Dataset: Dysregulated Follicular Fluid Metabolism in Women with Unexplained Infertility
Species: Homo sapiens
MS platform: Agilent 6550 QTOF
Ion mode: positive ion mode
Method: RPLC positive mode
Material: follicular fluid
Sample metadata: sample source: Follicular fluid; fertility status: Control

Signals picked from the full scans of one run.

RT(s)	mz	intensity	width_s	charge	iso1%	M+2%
484	341.1712	1.3e4	29	1	23	-
484	422.2487	1.3e4	29	-	-	-
484	592.3255	1.2e4	30	1	35	-
484	358.2843	1.0e4	20	-	-	-
484	330.2432	9.5e3	37	-	-	-
484	373.1961	9.4e3	40	-	-	-
484	175.0130	9.2e3	30	-	-	-
484	165.1245	8.0e3	66	-	-	-
484	384.3064	7.3e3	43	-	-	-
484	329.2414	6.6e3	72	-	-	-
484	476.3662	6.4e3	53	-	-	-
484	537.2776	5.0e3	63	-	-	-
484	189.1242	3.8e3	82	-	-	-
484	272.2900	3.8e3	37	-	-	-
484	320.2516	3.7e3	47	-	-	-
484	309.1434	3.6e3	20	-	-	-
484	373.2287	3.2e3	29	-	-	-
484	159.0838	3.0e3	47	-	-	-
484	402.3125	2.9e3	27	-	-	-
488	295.2217	1.5e4	46	1	24	-
488	400.2554	9.9e3	32	-	-	-
488	370.2353	7.4e3	29	-	-	-
488	179.1399	6.5e3	53	-	-	-
488	564.8138	5.5e3	13	-	-	-
488	456.2694	5.4e3	23	-	-	-
488	465.2833	4.7e3	20	-	-	-
488	259.2010	4.1e3	26	-	-	-
488	343.3254	3.8e3	20	-	-	-
488	556.3142	3.7e3	29	-	-	-
488	359.1809	3.7e3	43	-	-	-
488	251.1952	3.6e3	17	-	-	-
490	277.2116	1.3e4	41	-	-	-
490	355.1975	1.3e4	35	-	-	-
490	435.2811	9.8e3	42	-	-	-
490	298.2692	8.7e3	32	-	-	-
490	339.2045	8.5e3	26	-	-	-
490	352.2289	8.0e3	23	-	-	-
490	243.1707	7.3e3	32	-	-	-
490	592.3721	6.5e3	29	-	-	-
490	597.2811	5.6e3	26	-	-	-
